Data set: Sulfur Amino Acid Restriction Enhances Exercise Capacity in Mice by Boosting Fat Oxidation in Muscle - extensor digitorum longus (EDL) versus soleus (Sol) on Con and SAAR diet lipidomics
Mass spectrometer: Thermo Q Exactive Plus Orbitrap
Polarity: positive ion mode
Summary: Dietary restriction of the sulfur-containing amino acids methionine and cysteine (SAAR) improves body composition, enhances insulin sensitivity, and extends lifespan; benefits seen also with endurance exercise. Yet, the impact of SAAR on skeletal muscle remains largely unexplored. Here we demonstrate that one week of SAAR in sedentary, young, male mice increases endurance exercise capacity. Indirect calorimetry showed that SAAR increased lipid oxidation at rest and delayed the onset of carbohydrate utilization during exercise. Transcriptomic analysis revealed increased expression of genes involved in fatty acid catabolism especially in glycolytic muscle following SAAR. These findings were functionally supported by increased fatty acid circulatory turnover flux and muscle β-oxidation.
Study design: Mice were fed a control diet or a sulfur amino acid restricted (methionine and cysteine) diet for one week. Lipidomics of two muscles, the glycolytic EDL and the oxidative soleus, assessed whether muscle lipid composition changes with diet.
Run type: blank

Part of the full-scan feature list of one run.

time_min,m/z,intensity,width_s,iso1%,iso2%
17.13,533.528,6.7e4,30,-,-
17.15,344.315,7.4e4,17,-,-
17.15,430.258,6.7e4,21,-,-
17.15,788.893,5.9e4,8,-,-
17.15,423.177,5.7e4,30,-,-
17.18,676.660,8.5e4,10,-,-
17.18,400.320,5.5e4,23,-,-
17.20,668.653,9.1e4,10,-,-
17.20,792.670,7.6e4,10,-,-
17.20,399.357,5.8e4,10,-,-
17.22,640.586,1.8e5,17,-,-
17.22,531.270,8.4e4,337,-,-
17.22,549.523,8.3e4,42,-,-
17.22,659.626,7.7e4,38,-,-
17.22,975.943,7.5e4,7,-,-
17.25,654.566,8.9e4,13,-,-
17.25,584.524,5.4e4,10,-,-
17.27,823.506,1.2e5,8,-,-
17.27,566.550,9.0e4,24,-,-
17.27,609.592,5.6e4,16,-,-
17.27,750.075,4.7e4,14,-,-
17.29,774.354,1.3e5,7,-,-
17.29,795.472,9.1e4,7,-,-
17.29,263.236,5.8e4,17,-,-
17.32,272.185,7.6e4,16,-,-
17.32,766.552,5.7e4,10,-,-
17.34,621.628,1.5e5,16,59,-
17.34,383.330,8.6e4,6,-,-
17.34,720.685,7.7e4,7,-,-
17.34,701.024,6.8e4,133,-,-
17.34,628.586,6.5e4,14,-,-
17.34,535.883,5.5e4,14,-,-
17.36,767.582,6.7e4,42,-,-
17.39,671.607,6.5e4,30,-,-
17.41,697.537,1.3e5,11,-,-
17.41,539.542,5.9e4,14,-,-
17.41,701.018,5.8e4,16,-,-
17.43,723.706,7.5e4,11,-,-
17.43,430.258,6.5e4,17,-,-
17.43,312.325,5.3e4,14,-,-
17.46,799.693,7.1e4,64,-,-
17.46,764.759,6.6e4,18,-,-
17.46,284.330,6.5e4,65,-,-
17.46,576.464,5.9e4,23,-,-
17.48,712.679,1.3e5,10,-,-
17.48,432.279,6.5e4,51,-,-
17.48,575.539,5.1e4,14,-,-
17.51,380.336,7.0e4,35,-,-
17.51,733.664,6.5e4,33,-,-
17.53,920.311,6.6e4,6,-,-
17.53,280.263,6.0e4,10,-,-
17.53,750.075,5.5e4,10,-,-
17.53,277.179,5.0e4,8,-,-
17.55,596.508,8.1e4,58,-,-
17.55,448.349,7.7e4,89,-,-
17.55,408.367,6.7e4,48,-,-
17.55,363.310,5.4e4,17,-,-
17.55,728.394,5.3e4,21,-,-
17.58,650.644,7.8e4,8,-,-
17.58,322.318,7.0e4,27,-,-
17.58,612.556,4.8e4,11,-,-
17.60,367.335,6.4e4,8,-,-
17.62,556.529,1.0e5,16,-,-
17.62,833.715,6.9e4,20,-,-
17.62,766.532,6.1e4,31,-,-
17.65,647.557,9.4e4,11,-,-
17.65,252.167,7.3e4,20,-,-
17.65,860.665,7.1e4,80,-,-
17.65,702.400,5.4e4,14,-,-
17.65,704.656,5.4e4,6,-,-
17.65,925.861,5.4e4,6,-,-
17.65,731.354,5.2e4,6,-,-
17.67,674.504,5.6e4,18,-,-
17.67,400.320,5.3e4,10,-,-
17.69,647.643,9.3e4,38,-,-
17.72,704.689,6.6e4,6,-,-
17.74,589.947,6.8e4,30,-,-
17.74,508.456,5.8e4,37,-,-
17.76,696.685,1.2e5,13,58,-
17.76,792.735,6.8e4,31,-,-
17.76,279.231,6.5e4,71,-,-
17.76,807.472,6.5e4,31,-,-
17.79,438.226,8.8e4,230,-,-
17.79,652.659,7.1e4,6,-,-
17.79,552.483,6.3e4,8,-,-
17.79,290.159,5.5e4,11,-,-
17.81,682.597,1.2e5,16,-,-
17.81,334.185,7.6e4,76,-,-
17.81,778.590,7.4e4,32,-,-
17.81,600.467,6.9e4,42,-,-
17.81,965.862,6.2e4,14,-,-
17.81,609.592,6.1e4,28,-,-
17.81,876.872,6.0e4,14,-,-
17.83,386.380,8.4e4,89,-,-
17.83,722.524,7.9e4,15,-,-
17.83,269.099,7.1e4,20,-,-
17.83,811.496,6.6e4,8,-,-
17.83,577.554,5.6e4,13,-,-
17.86,806.619,1.8e5,17,54,-
17.86,851.536,1.2e5,10,-,-
17.86,823.505,1.0e5,11,-,-
17.86,707.404,7.5e4,28,-,-
17.86,532.438,6.7e4,17,-,-
17.88,744.592,1.1e5,13,-,-
17.88,273.257,1.1e5,24,-,-
17.88,696.648,5.7e4,11,-,-
17.90,694.598,1.1e5,11,-,-
17.90,437.345,7.3e4,48,-,-
17.90,272.258,6.7e4,7,-,-
17.93,399.357,7.2e4,28,-,-
17.95,550.217,1.0e5,116,-,-
17.95,272.185,6.3e4,52,-,-
17.95,266.283,5.6e4,69,-,-
17.98,757.701,8.6e4,18,-,-
17.98,528.410,7.3e4,108,-,-
17.98,610.183,6.1e4,11,-,-
17.98,621.628,6.0e4,21,-,-
17.98,441.187,5.1e4,14,-,-
18.00,716.663,6.9e4,27,-,-
18.00,752.073,6.7e4,55,-,-
18.00,764.760,6.1e4,11,-,-
18.00,261.130,5.6e4,10,-,-
18.02,710.699,8.7e4,20,-,-
18.05,699.638,9.2e4,154,-,-
18.05,748.789,6.9e4,45,-,-
18.05,584.472,6.8e4,52,-,-
18.05,828.717,6.3e4,37,-,-
18.05,311.294,6.0e4,10,-,-
18.07,367.335,1.2e5,25,-,-
18.07,639.581,1.1e5,73,-,-
18.09,678.675,9.0e4,8,-,-
18.09,750.075,7.3e4,30,-,-
18.09,719.620,7.1e4,7,-,-
18.09,600.467,6.9e4,38,-,-
18.09,733.664,6.9e4,23,-,-
18.09,965.862,6.5e4,24,-,-
18.09,746.510,5.7e4,15,-,-
18.09,380.336,5.7e4,17,-,-
18.12,558.524,7.6e4,11,-,-
18.12,790.835,6.0e4,27,-,-
18.12,904.692,5.9e4,14,-,-
18.12,378.211,5.9e4,27,-,-
18.12,534.254,4.4e4,8,-,-
18.14,252.167,6.7e4,20,-,-
18.16,701.023,7.9e4,35,-,-
18.16,256.263,7.6e4,83,-,-
18.16,674.289,5.5e4,16,-,-
18.19,552.483,7.7e4,20,-,-
18.19,360.207,7.1e4,104,-,-
18.19,576.464,5.2e4,13,-,-
18.21,696.686,9.8e4,10,-,-
18.21,626.607,9.3e4,11,-,-
18.21,490.336,5.6e4,14,-,-
18.21,874.309,5.2e4,31,-,-
18.23,940.879,1.6e5,10,77,-
18.23,609.581,1.5e5,13,-,-
18.23,923.852,1.0e5,11,84,-
18.23,792.707,5.8e4,20,-,-
18.23,363.310,5.6e4,17,-,-
18.26,710.627,1.6e5,15,42,-
18.26,724.714,1.5e5,11,60,-
18.26,752.537,7.0e4,30,-,-
18.26,694.718,5.2e4,11,-,-
18.28,546.523,8.1e4,7,-,-
18.28,680.689,7.7e4,10,-,-
18.28,707.027,6.3e4,7,-,-
18.28,508.456,5.6e4,18,-,-
18.30,516.207,9.0e4,152,-,-
18.30,723.705,6.7e4,7,-,-
18.30,766.553,4.9e4,17,-,-
18.33,696.649,8.7e4,17,-,-
18.33,440.357,7.6e4,42,-,-
18.33,386.380,6.3e4,10,-,-
18.33,408.367,5.7e4,7,-,-
18.35,688.660,7.6e4,24,-,-
18.35,400.320,6.4e4,14,-,-
18.37,572.539,9.3e4,13,-,-
18.37,851.537,7.0e4,6,-,-
18.37,266.255,6.7e4,37,-,-
18.37,647.422,6.5e4,21,-,-
18.37,866.554,6.4e4,10,-,-
18.37,367.375,5.4e4,10,-,-
18.37,874.759,5.1e4,21,-,-
18.40,879.568,1.2e5,8,-,-
18.40,736.645,9.5e4,15,-,-
18.40,724.645,9.0e4,17,-,-
18.40,372.346,6.9e4,15,-,-
18.40,424.210,6.8e4,35,-,-
18.40,836.733,6.3e4,11,-,-
18.40,646.378,6.1e4,31,-,-
18.40,284.330,5.4e4,32,-,-
18.42,269.099,6.9e4,13,-,-
18.42,420.217,6.0e4,18,-,-
18.42,444.331,5.9e4,17,-,-
18.42,749.076,5.6e4,18,-,-
18.42,862.750,5.2e4,11,-,-
18.44,659.626,6.5e4,10,-,-
18.44,280.263,5.4e4,8,-,-
18.44,720.409,5.1e4,15,-,-
18.47,671.607,6.8e4,69,-,-
18.47,835.505,6.2e4,8,-,-
18.47,671.329,6.1e4,11,-,-
18.47,767.582,5.9e4,27,-,-
18.47,678.363,5.5e4,15,-,-
18.47,707.404,4.8e4,13,-,-
18.49,694.706,8.4e4,8,-,-
18.51,931.915,1.9e5,10,61,-
18.51,913.868,1.0e5,31,53,-
18.51,283.282,8.3e4,104,-,-
18.51,277.179,7.3e4,24,-,-
18.51,693.012,6.5e4,38,-,-
18.51,591.429,6.0e4,15,-,-
18.51,694.689,5.8e4,25,-,-
18.51,504.352,5.2e4,18,-,-
18.54,479.481,1.6e5,10,-,-
18.54,284.294,8.2e4,177,-,-
18.54,491.392,7.8e4,49,-,-
18.54,448.349,7.3e4,18,-,-
18.54,647.643,7.2e4,38,-,-
18.54,502.411,6.3e4,22,-,-
18.56,701.029,7.9e4,22,-,-
18.56,484.384,7.2e4,104,-,-
18.56,850.784,5.4e4,11,-,-
18.58,706.704,8.5e4,10,-,-
18.58,610.184,6.7e4,60,-,-
18.61,614.570,7.6e4,24,-,-
18.61,280.263,6.6e4,11,-,-
18.61,534.451,6.5e4,63,-,-
18.61,628.374,6.3e4,10,-,-
18.61,378.211,5.2e4,10,-,-
18.61,739.594,5.0e4,13,-,-
18.63,823.505,1.5e5,13,44,-
18.63,750.659,1.3e5,15,-,-
18.63,445.222,8.5e4,172,-,-
18.63,430.258,7.1e4,86,-,-
18.63,263.236,6.2e4,27,-,-
18.66,698.665,1.7e5,15,46,-
18.66,903.817,6.1e4,14,-,-
18.68,847.561,1.9e5,13,40,-
18.68,531.513,1.2e5,10,-,-
18.68,736.766,7.5e4,35,-,-
18.68,796.737,6.8e4,15,-,-
18.68,399.357,6.7e4,34,-,-
18.70,612.592,1.7e5,13,56,-
18.70,795.707,7.5e4,89,-,-
18.73,708.721,1.1e5,11,-,-
18.73,259.282,8.4e4,206,-,-
18.73,510.524,7.3e4,8,-,-
18.73,828.718,6.2e4,24,-,-
18.73,602.353,5.4e4,17,-,-
18.75,726.659,1.7e5,17,54,-
18.75,493.497,1.3e5,17,-,-
18.75,724.681,8.7e4,7,-,-
18.75,890.779,5.1e4,15,-,-
18.77,860.665,7.4e4,20,-,-
18.80,626.607,1.7e5,20,49,-
18.80,516.426,7.4e4,6,-,-
18.82,782.696,9.7e4,159,-,-
18.82,453.224,7.3e4,27,-,-
18.82,283.282,6.5e4,41,-,-
18.82,363.156,5.4e4,20,-,-
18.82,698.648,5.3e4,8,-,-
18.84,519.513,1.7e5,13,-,-
18.84,712.678,1.2e5,11,-,-
18.84,907.599,8.6e4,8,-,-
18.87,252.167,6.0e4,8,-,-
18.89,702.216,8.6e4,24,-,-
18.89,763.468,6.4e4,15,-,-
18.89,656.582,6.0e4,14,-,-
18.89,290.081,5.7e4,15,-,-
18.89,448.290,5.7e4,30,-,-
18.89,879.567,5.3e4,7,-,-
18.91,440.357,8.3e4,37,-,-
18.91,378.211,6.1e4,14,-,-
18.94,574.555,9.8e4,14,-,-
18.94,684.562,9.7e4,147,-,-
18.94,666.462,7.9e4,17,-,-
18.94,269.099,7.2e4,27,-,-
18.94,396.228,6.4e4,32,-,-
18.94,806.722,6.1e4,25,-,-
18.96,562.554,9.5e4,14,-,-
18.96,400.320,7.2e4,31,-,-
18.96,460.362,5.9e4,8,-,-
18.98,596.508,9.0e4,39,-,-
18.98,835.505,6.6e4,17,-,-
19.01,386.380,7.0e4,21,-,-
19.01,550.217,6.8e4,42,-,-
19.03,524.539,1.6e5,11,-,-
19.03,674.619,6.1e4,18,-,-
19.03,480.185,6.0e4,15,-,-
19.03,715.597,6.0e4,18,-,-
19.03,426.320,5.7e4,8,-,-
19.05,851.536,1.1e5,22,-,-
19.05,920.790,1.0e5,15,81,-
19.05,810.754,8.4e4,34,-,-
19.05,518.368,6.2e4,18,-,-
19.08,739.574,8.0e4,10,-,-
19.08,502.336,6.0e4,22,-,-
19.10,849.772,8.5e4,32,-,-
19.10,660.352,7.8e4,59,-,-
19.10,380.336,6.6e4,17,-,-
19.10,263.236,6.5e4,20,-,-
19.10,394.352,6.1e4,13,-,-
19.12,875.592,8.6e4,7,-,-
19.12,584.472,7.4e4,32,-,-
19.12,600.467,6.8e4,35,-,-
19.15,432.279,7.3e4,20,-,-
19.15,694.718,6.8e4,10,-,-
19.15,476.284,5.8e4,13,-,-
19.17,875.786,6.8e4,8,-,-
19.17,518.331,6.8e4,28,-,-
19.17,693.011,6.5e4,13,-,-
19.19,521.528,1.7e5,15,41,-
19.19,538.555,1.3e5,15,-,-
19.19,559.544,1.1e5,13,-,-
19.19,311.313,9.3e4,199,-,-
19.19,757.701,6.4e4,25,-,-
19.19,526.279,6.3e4,13,-,-
19.19,280.263,5.4e4,24,-,-
19.22,862.785,1.6e5,20,77,-
19.22,322.318,8.6e4,77,-,-
19.22,766.553,6.1e4,17,-,-
19.24,272.185,1.0e5,48,-,-
19.24,977.776,1.0e5,14,-,-
19.24,816.638,7.5e4,87,-,-
19.24,299.163,7.5e4,89,-,-
19.26,868.551,1.2e5,10,-,-
19.26,947.630,1.2e5,10,56,-
19.26,940.850,7.6e4,10,-,-
19.26,764.705,6.9e4,15,-,-
19.26,516.426,6.8e4,17,-,-
19.26,363.310,6.7e4,14,-,-
19.26,647.642,6.5e4,21,-,-
19.26,528.410,6.1e4,18,-,-
19.29,547.544,1.9e5,15,45,-
19.29,894.586,9.6e4,15,-,-
19.29,870.507,8.7e4,11,-,-
19.29,630.511,7.9e4,30,-,-
19.31,851.788,1.3e5,32,-,-
19.31,386.341,8.7e4,10,-,-
19.31,731.656,8.0e4,236,-,-
19.31,767.582,7.8e4,48,-,-
19.31,445.222,7.0e4,31,-,-
19.31,699.638,6.7e4,25,-,-
19.31,960.706,6.1e4,11,-,-
19.33,602.586,1.4e5,15,-,-
19.33,900.800,6.7e4,6,-,-
19.33,830.720,6.6e4,11,-,-
19.33,432.295,6.1e4,18,-,-
19.33,948.914,6.0e4,22,-,-
19.33,709.579,6.0e4,21,-,-
19.33,378.211,5.9e4,11,-,-
19.36,590.586,1.3e5,13,-,-
19.36,888.799,1.0e5,14,-,-
19.36,839.787,9.5e4,17,-,-
19.36,860.665,8.5e4,30,-,-
19.36,534.363,8.5e4,17,-,-
19.36,488.321,7.5e4,27,-,-
19.36,490.227,7.3e4,21,-,-
19.36,646.378,6.6e4,32,-,-
19.38,845.740,1.3e5,15,-,-
19.38,922.806,1.2e5,20,60,-
19.38,772.613,7.9e4,181,-,-
19.38,372.346,6.4e4,14,-,-
19.38,444.331,6.3e4,15,-,-
19.40,779.592,7.2e4,15,-,-
19.40,478.301,5.9e4,8,-,-
19.43,430.258,7.6e4,8,-,-
19.43,418.278,7.0e4,32,-,-
19.43,600.467,6.9e4,8,-,-
19.43,490.300,6.8e4,22,-,-
19.45,822.754,1.5e5,45,-,-
19.47,953.777,7.9e4,7,-,-
19.47,596.509,7.4e4,24,-,-
19.47,625.575,6.9e4,11,-,-
19.47,792.605,6.7e4,21,-,-
19.47,678.362,5.4e4,15,-,-
19.50,979.792,1.6e5,14,59,-
19.50,729.705,7.7e4,39,-,-
19.50,745.506,6.7e4,7,-,-
19.54,693.710,1.2e5,10,-,-
19.54,853.803,1.2e5,32,-,-
19.54,870.753,1.1e5,15,73,-
19.54,860.743,7.4e4,21,-,-
19.54,671.341,6.8e4,14,-,-
19.54,283.282,6.2e4,7,-,-
19.57,664.643,7.0e4,11,-,-
19.57,675.677,6.2e4,11,-,-
19.57,564.373,5.8e4,17,-,-
19.59,694.716,1.1e5,20,-,-
19.59,693.011,7.9e4,7,-,-
19.59,715.661,6.7e4,11,-,-
19.59,584.472,6.1e4,10,-,-
19.64,474.305,7.5e4,32,-,-
19.64,587.576,7.2e4,8,-,-
19.66,566.586,2.0e5,15,46,-
19.66,948.967,1.4e5,15,68,-
19.66,848.666,9.4e4,77,-,-
19.66,805.722,5.6e4,15,-,-
19.69,549.560,1.9e5,20,-,-
